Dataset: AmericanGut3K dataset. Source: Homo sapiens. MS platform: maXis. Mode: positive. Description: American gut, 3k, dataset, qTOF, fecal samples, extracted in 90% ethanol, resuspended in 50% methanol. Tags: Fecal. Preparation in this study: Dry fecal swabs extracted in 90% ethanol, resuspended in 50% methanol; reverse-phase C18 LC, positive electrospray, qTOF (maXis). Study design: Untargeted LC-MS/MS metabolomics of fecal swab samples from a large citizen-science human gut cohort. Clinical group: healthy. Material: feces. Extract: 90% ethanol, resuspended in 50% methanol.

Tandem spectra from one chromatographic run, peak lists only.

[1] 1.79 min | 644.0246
164.992 / 3
284.844 / 2
285.894 / 3
291.940 / 3
323.021 / 3
330.895 / 2
359.256 / 4
409.072 / 3
442.880 / 4
442.996 / 3
446.887 / 3
455.983 / 3
471.071 / 3
472.848 / 2
490.728 / 3
492.013 / 2
508.826 / 3
516.980 / 3
524.203 / 3
525.925 / 3
532.694 / 4
572.831 / 3
578.737 / 2
595.374 / 2
602.029 / 9
603.014 / 4
610.277 / 4
615.811 / 2
619.970 / 2
639.965 / 3
641.013 / 16
641.375 / 2
641.499 / 4
642.115 / 3
644.016 / 100

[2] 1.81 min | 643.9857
182.967 / 31
245.888 / 42
248.982 / 31
311.949 / 22
352.027 / 29
362.942 / 22
459.396 / 27
464.821 / 27
475.467 / 47
487.695 / 30
521.982 / 22
541.929 / 31
544.852 / 32
588.748 / 30
588.969 / 36
592.977 / 26
599.876 / 36
599.951 / 34
603.025 / 22
617.743 / 30
619.955 / 22
622.016 / 25
624.167 / 34
629.090 / 21
641.003 / 100

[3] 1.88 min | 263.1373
148.929 / 14
149.042 / 8
149.178 / 10
175.954 / 12
203.093 / 7
206.115 / 17
207.053 / 8
213.114 / 10
225.044 / 7
238.870 / 8
261.131 / 100
263.139 / 21

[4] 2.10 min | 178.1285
114.971 / 16
119.049 / 100
128.951 / 25
156.020 / 34

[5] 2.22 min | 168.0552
84.958 / 58
92.979 / 7
125.989 / 14
126.043 / 7
133.019 / 6
135.048 / 16
137.011 / 12
139.054 / 37
143.999 / 9
144.959 / 15
144.981 / 8
145.007 / 9
146.043 / 8
148.057 / 25
154.036 / 9
154.054 / 11
168.055 / 100

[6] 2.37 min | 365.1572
99.988 / 3
114.911 / 3
139.104 / 4
163.029 / 2
172.134 / 3
207.049 / 3
215.751 / 3
269.881 / 4
289.057 / 3
294.867 / 3
296.829 / 4
302.963 / 2
305.153 / 10
306.159 / 7
311.675 / 4
313.957 / 4
326.042 / 4
350.869 / 3
357.251 / 3
359.254 / 3
363.163 / 100
365.159 / 59

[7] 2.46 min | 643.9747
184.019 / 43
204.978 / 25
225.932 / 41
227.092 / 36
245.932 / 33
254.176 / 65
258.073 / 24
296.911 / 27
326.260 / 32
340.787 / 29
356.680 / 28
429.955 / 36
438.018 / 27
452.165 / 25
467.252 / 24
469.172 / 24
477.997 / 27
504.570 / 51
521.992 / 68
540.012 / 29
567.114 / 24
577.123 / 28
580.995 / 24
591.484 / 37
596.083 / 48
596.385 / 29
598.867 / 31
602.022 / 100
606.252 / 36
607.126 / 27
611.618 / 44
620.997 / 41
621.119 / 28
628.226 / 29
641.004 / 52
641.491 / 25

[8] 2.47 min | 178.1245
91.054 / 27
119.049 / 20
120.056 / 6
143.995 / 7
150.011 / 5
153.934 / 5
178.122 / 100

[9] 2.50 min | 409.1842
135.115 / 8
147.969 / 7
175.128 / 4
207.055 / 4
219.011 / 4
251.080 / 4
266.050 / 5
279.072 / 5
319.017 / 4
322.209 / 3
331.981 / 4
333.327 / 4
344.036 / 4
355.818 / 5
360.974 / 6
368.017 / 3
368.858 / 3
379.010 / 5
379.661 / 4
383.970 / 3
386.838 / 5
386.955 / 5
392.975 / 4
393.161 / 5
407.108 / 4
407.187 / 17
409.182 / 100

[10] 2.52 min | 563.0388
156.013 / 7
202.982 / 2
231.999 / 3
239.100 / 2
254.993 / 2
264.989 / 2
271.035 / 5
272.033 / 2
291.071 / 1
292.873 / 1
292.975 / 4
293.014 / 100
294.019 / 12
295.010 / 5
302.324 / 1
308.942 / 2
310.981 / 1
311.025 / 11
312.019 / 1
320.120 / 1
326.994 / 2
334.040 / 2
338.036 / 2
345.000 / 1
349.032 / 1
370.436 / 2
390.472 / 1
402.877 / 1
417.108 / 1
424.156 / 2
432.169 / 1
465.499 / 2
481.175 / 1
481.255 / 3
546.984 / 1
550.905 / 2

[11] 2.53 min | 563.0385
107.083 / 1
130.991 / 1
156.007 / 5
158.009 / 2
158.873 / 1
173.104 / 1
205.053 / 2
213.988 / 2
223.975 / 1
231.999 / 1
250.015 / 2
253.219 / 2
271.033 / 15
273.027 / 1
291.153 / 1
293.013 / 100
294.014 / 18
295.012 / 10
295.151 / 1
296.005 / 1
305.091 / 1
306.849 / 1
308.034 / 1
311.033 / 2
313.017 / 2
341.969 / 1
344.975 / 2
363.013 / 5
425.015 / 2
436.905 / 2
437.008 / 2
481.274 / 1
492.997 / 1
508.915 / 1
518.259 / 1
520.024 / 2

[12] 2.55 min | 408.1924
140.068 / 3
213.961 / 2
349.141 / 4
349.183 / 53
350.188 / 5
408.192 / 100

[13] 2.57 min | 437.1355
95.078 / 4
121.047 / 11
195.056 / 6
221.069 / 11
234.072 / 7
271.969 / 7
313.824 / 6
331.222 / 5
335.130 / 8
346.036 / 8
363.011 / 4
369.926 / 10
379.117 / 5
400.126 / 6
402.908 / 4
407.035 / 6
415.203 / 7
423.322 / 5
437.139 / 100

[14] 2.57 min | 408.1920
172.865 / 4
172.942 / 6
184.017 / 6
195.963 / 4
201.127 / 4
225.058 / 5
307.177 / 6
319.133 / 4
329.967 / 5
331.922 / 5
333.062 / 4
349.184 / 64
350.182 / 15
351.190 / 5
357.838 / 5
363.015 / 5
383.143 / 5
384.000 / 9
384.998 / 4
387.947 / 4
399.108 / 6
404.182 / 5
408.194 / 100

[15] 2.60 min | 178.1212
117.942 / 7
119.048 / 29
133.065 / 7
143.001 / 9
155.980 / 5
159.008 / 8
178.120 / 100

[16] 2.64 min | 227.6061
126.043 / 14
139.053 / 13
145.018 / 15
151.027 / 12
159.065 / 18
161.065 / 24
163.028 / 36
174.074 / 12
177.021 / 9
181.037 / 21
181.951 / 7
183.080 / 63
186.955 / 11
189.047 / 22
193.033 / 10
204.963 / 10
205.092 / 100
206.091 / 20
206.886 / 9
207.028 / 8
207.053 / 7
225.063 / 9

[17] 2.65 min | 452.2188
393.209 / 74
394.213 / 16
452.218 / 100

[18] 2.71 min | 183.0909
84.961 / 5
90.947 / 6
101.060 / 6
113.969 / 7
115.981 / 7
131.972 / 14
141.955 / 8
142.985 / 9
159.971 / 30
165.970 / 8
176.978 / 5
177.976 / 8
178.973 / 6
183.091 / 100

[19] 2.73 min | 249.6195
139.052 / 15
145.015 / 27
151.021 / 10
152.067 / 14
155.974 / 10
161.063 / 14
163.023 / 7
166.107 / 8
174.068 / 13
177.127 / 15
181.038 / 11
183.075 / 13
184.024 / 8
189.042 / 8
200.063 / 9
202.052 / 9
203.106 / 10
205.090 / 30
207.054 / 33
207.108 / 11
227.106 / 100
231.046 / 13
233.066 / 18
234.076 / 17
238.041 / 12
247.055 / 8

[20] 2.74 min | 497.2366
222.265 / 1
393.207 / 1
411.163 / 1
437.238 / 9
438.237 / 2
470.324 / 1
495.243 / 100
497.239 / 42

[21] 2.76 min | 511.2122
145.015 / 5
176.985 / 8
177.041 / 9
181.035 / 6
207.055 / 8
217.104 / 5
261.132 / 10
275.086 / 8
275.113 / 4
291.088 / 5
296.123 / 10
299.955 / 6
320.911 / 9
327.056 / 9
348.140 / 7
351.054 / 6
365.024 / 7
381.054 / 6
382.050 / 5
382.844 / 5
392.058 / 6
405.783 / 6
417.168 / 5
424.219 / 6
431.003 / 4
451.212 / 17
467.546 / 5
473.921 / 6
479.224 / 4
486.129 / 6
488.142 / 6
502.955 / 6
509.157 / 10
509.221 / 57
509.317 / 4
511.212 / 100

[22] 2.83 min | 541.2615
185.038 / 2
195.034 / 2
205.059 / 2
228.911 / 2
235.063 / 2
301.992 / 3
304.193 / 2
358.095 / 1
378.123 / 2
378.286 / 1
403.094 / 2
443.400 / 2
460.049 / 2
463.242 / 1
470.044 / 1
479.014 / 1
481.220 / 3
481.261 / 17
482.269 / 5
483.279 / 3
490.173 / 2
503.935 / 2
513.002 / 3
538.241 / 1
539.266 / 100
541.265 / 81

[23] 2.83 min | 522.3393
87.042 / 2
89.059 / 34
90.062 / 3
107.071 / 1
131.072 / 3
133.086 / 45
134.087 / 3
175.097 / 1
177.112 / 20
178.115 / 2
179.125 / 1
221.139 / 8
222.138 / 1
265.168 / 3
309.190 / 4
327.206 / 4
353.222 / 3
371.234 / 1
397.249 / 1
415.252 / 3
441.271 / 2
459.292 / 3
486.305 / 1
499.098 / 1
503.221 / 1
503.307 / 100
504.313 / 23
505.308 / 5
519.999 / 1
520.333 / 82
522.332 / 4

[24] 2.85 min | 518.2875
87.045 / 25
88.049 / 4
89.059 / 61
103.037 / 24
107.069 / 4
121.047 / 7
131.070 / 6
133.085 / 99
147.065 / 8
175.099 / 11
177.113 / 38
192.095 / 5
207.122 / 3
219.124 / 4
220.132 / 3
221.135 / 16
235.121 / 11
239.148 / 5
265.165 / 7
279.148 / 5
283.186 / 4
297.158 / 7
307.183 / 3
309.191 / 6
327.196 / 5
341.182 / 3
353.235 / 4
367.198 / 5
371.235 / 5
397.236 / 4
430.233 / 3
499.268 / 3
503.306 / 100
504.310 / 17
505.309 / 4
518.294 / 6

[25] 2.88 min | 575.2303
87.044 / 9
178.017 / 6
187.004 / 5
187.074 / 5
192.055 / 6
220.940 / 5
268.990 / 4
294.889 / 5
317.008 / 8
347.137 / 9
348.864 / 5
351.409 / 6
381.018 / 5
411.983 / 11
433.166 / 11
445.737 / 8
453.180 / 5
458.466 / 10
465.761 / 9
477.991 / 5
484.274 / 10
492.992 / 6
496.269 / 8
498.968 / 6
517.224 / 47
517.471 / 5
518.225 / 9
518.256 / 5
530.357 / 7
555.219 / 5
555.337 / 13
561.202 / 7
561.296 / 5
571.121 / 5
572.212 / 5
575.226 / 100

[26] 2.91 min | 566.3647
87.043 / 3
89.059 / 36
90.063 / 3
107.068 / 1
117.090 / 2
131.069 / 2
133.086 / 34
134.090 / 2
175.094 / 2
177.111 / 13
178.118 / 1
221.137 / 3
265.162 / 2
283.174 / 1
309.190 / 4
327.205 / 2
353.216 / 1
397.258 / 1
415.253 / 2
459.281 / 1
503.306 / 2
547.188 / 1
547.333 / 84
548.335 / 20
549.354 / 3
564.360 / 100
566.369 / 7

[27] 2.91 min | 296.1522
89.058 / 7
95.083 / 5
106.972 / 5
148.022 / 15
155.970 / 6
169.003 / 12
177.112 / 5
193.037 / 8
194.000 / 11
205.002 / 5
225.049 / 7
227.935 / 7
230.018 / 8
234.927 / 7
279.071 / 10
285.079 / 7
294.184 / 5
296.150 / 100

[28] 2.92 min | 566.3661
87.043 / 3
88.050 / 1
89.059 / 27
131.069 / 3
133.086 / 42
134.094 / 3
175.094 / 3
177.115 / 13
178.115 / 3
219.120 / 1
221.139 / 2
222.142 / 2
265.167 / 3
270.911 / 1
283.176 / 2
309.189 / 3
327.195 / 1
328.207 / 1
353.221 / 2
371.227 / 1
379.415 / 1
397.246 / 2
467.193 / 1
503.309 / 2
547.220 / 2
547.334 / 56
547.800 / 1
548.335 / 15
549.331 / 2
564.187 / 1
564.360 / 100
566.368 / 9

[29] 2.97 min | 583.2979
131.071 / 3
178.076 / 3
210.980 / 2
245.949 / 1
267.948 / 2
294.996 / 1
307.054 / 2
309.086 / 2
318.971 / 2
319.111 / 2
323.117 / 2
328.862 / 3
340.212 / 2
360.999 / 2
405.159 / 2
412.181 / 2
425.084 / 2
459.489 / 3
483.776 / 1
495.456 / 1
515.026 / 2
525.296 / 13
526.288 / 5
527.300 / 1
539.270 / 2
545.191 / 2
551.217 / 2
554.186 / 2
555.813 / 2
559.758 / 1
565.268 / 2
579.028 / 2
579.119 / 2
580.353 / 2
581.304 / 2
583.295 / 100

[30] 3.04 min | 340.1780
89.058 / 1
90.062 / 1
126.088 / 2
131.068 / 2
133.090 / 2
144.076 / 2
145.014 / 1
164.072 / 1
187.094 / 2
188.969 / 1
200.101 / 1
202.879 / 1
205.048 / 1
207.059 / 3
219.078 / 2
219.875 / 1
225.890 / 2
226.003 / 1
229.067 / 1
231.139 / 1
236.159 / 1
247.087 / 1
276.870 / 2
292.889 / 2
297.833 / 1
308.133 / 1
314.053 / 2
321.113 / 1
337.672 / 3
338.176 / 5
340.180 / 100

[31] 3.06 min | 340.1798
89.060 / 2
133.086 / 1
150.095 / 2
152.890 / 1
154.977 / 3
177.113 / 2
210.116 / 2
212.110 / 2
227.003 / 2
238.063 / 2
247.105 / 1
248.912 / 1
251.000 / 2
251.096 / 2
252.086 / 1
256.827 / 1
263.036 / 1
265.161 / 1
278.089 / 2
279.103 / 1
295.147 / 1
319.138 / 1
330.189 / 2
337.680 / 3
338.047 / 1
338.175 / 4
340.179 / 100

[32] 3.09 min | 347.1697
103.031 / 10
125.094 / 6
190.986 / 10
208.058 / 6
210.836 / 9
228.988 / 9
235.041 / 8
264.844 / 6
275.084 / 10
282.931 / 11
300.867 / 6
312.977 / 6
313.065 / 9
318.051 / 10
322.216 / 6
323.873 / 8
329.132 / 5
330.840 / 7
345.112 / 11
345.189 / 5
347.166 / 100

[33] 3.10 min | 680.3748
88.047 / 6
89.058 / 48
103.039 / 61
103.076 / 8
131.072 / 9
133.084 / 70
147.065 / 13
169.124 / 6
175.100 / 13
176.104 / 8
177.114 / 37
178.115 / 15
221.138 / 31
235.123 / 7
245.163 / 6
259.087 / 7
265.163 / 9
309.189 / 13
353.233 / 8
358.054 / 7
398.237 / 8
405.230 / 7
415.918 / 6
416.254 / 8
437.130 / 8
441.271 / 9
454.746 / 12
529.326 / 9
569.301 / 16
582.091 / 7
591.308 / 8
608.288 / 9
627.320 / 18
663.352 / 15
665.339 / 10
680.372 / 100

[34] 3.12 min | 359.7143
89.059 / 100
133.089 / 27
134.090 / 11
144.079 / 36
161.060 / 11
166.090 / 49
177.113 / 34
188.101 / 56
189.053 / 17
196.085 / 18
199.098 / 12
207.055 / 32
208.057 / 17
210.114 / 19
211.049 / 11
218.102 / 12
221.134 / 11
227.109 / 11
232.132 / 20
233.086 / 18
240.117 / 12
254.148 / 15
262.130 / 11
312.986 / 11
315.155 / 14
335.157 / 11
337.172 / 19
340.713 / 14
341.713 / 14
351.201 / 41
357.344 / 10

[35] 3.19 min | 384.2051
89.063 / 9
90.064 / 2
98.990 / 3
133.084 / 6
148.122 / 3
166.090 / 3
177.124 / 3
188.104 / 6
203.146 / 3
221.127 / 3
230.977 / 2
232.113 / 2
243.137 / 2
246.941 / 3
259.119 / 3
264.119 / 3
276.139 / 2
277.097 / 3
291.132 / 2
298.169 / 4
316.060 / 3
319.023 / 5
320.692 / 3
352.859 / 3
361.035 / 3
373.713 / 2
381.696 / 8
382.173 / 2
382.213 / 2
384.207 / 100

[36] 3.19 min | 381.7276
89.058 / 100
133.085 / 86
134.087 / 10
144.078 / 46
151.067 / 11
166.090 / 52
167.089 / 11
177.113 / 27
188.109 / 24
195.095 / 12
196.122 / 12
199.124 / 19
210.115 / 19
221.137 / 10
232.136 / 18
245.141 / 11
271.132 / 20
281.162 / 16
287.146 / 10
295.138 / 10
298.152 / 10
299.139 / 11
303.099 / 10
333.099 / 13
337.271 / 12
354.939 / 10
371.239 / 11
373.222 / 46
373.715 / 11
375.175 / 20
379.208 / 15
380.193 / 12

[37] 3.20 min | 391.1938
89.062 / 4
103.033 / 6
122.063 / 6
133.088 / 9
151.068 / 4
155.071 / 4
173.081 / 4
175.006 / 4
177.115 / 3
207.123 / 3
210.116 / 6
211.132 / 8
214.144 / 5
235.113 / 4
260.928 / 5
319.178 / 4
365.142 / 5
369.985 / 5
371.134 / 6
371.965 / 5
373.965 / 3
377.435 / 4
389.190 / 11
389.689 / 5
391.195 / 100

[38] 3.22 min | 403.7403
80.056 / 13
89.060 / 100
103.041 / 15
107.079 / 15
111.069 / 14
122.068 / 17
125.959 / 13
133.085 / 98
166.089 / 60
174.074 / 15
175.096 / 19
177.090 / 12
177.112 / 77
183.109 / 14
184.079 / 12
188.104 / 73
199.129 / 18
210.116 / 29
219.113 / 15
221.142 / 23
221.993 / 20
229.143 / 14
232.128 / 60
246.999 / 20
251.089 / 14
254.142 / 46
344.008 / 13
362.241 / 13
375.199 / 13
380.006 / 12
384.244 / 23
388.001 / 12
391.162 / 13
395.234 / 87
395.734 / 22

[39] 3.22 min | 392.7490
80.054 / 18
87.046 / 5
89.059 / 100
98.973 / 6
102.069 / 5
124.083 / 5
124.116 / 6
133.085 / 71
142.088 / 7
144.078 / 15
146.090 / 6
166.094 / 16
177.112 / 50
188.097 / 9
196.084 / 5
199.129 / 15
210.113 / 5
221.141 / 32
243.152 / 5
264.939 / 6
265.165 / 15
271.117 / 5
302.895 / 6
309.194 / 6
327.199 / 6
335.984 / 7
340.212 / 5
360.014 / 6
384.041 / 6
384.240 / 5
391.150 / 9
391.194 / 24

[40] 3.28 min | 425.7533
89.059 / 77
124.081 / 9
133.086 / 100
133.954 / 8
144.079 / 17
163.023 / 6
166.090 / 54
175.101 / 6
177.112 / 37
188.104 / 42
210.115 / 48
217.104 / 8
221.138 / 20
232.131 / 54
241.130 / 8
254.142 / 28
279.291 / 7
283.176 / 12
323.114 / 6
368.871 / 6
395.230 / 7
406.250 / 17
407.754 / 6
417.241 / 46
417.748 / 16
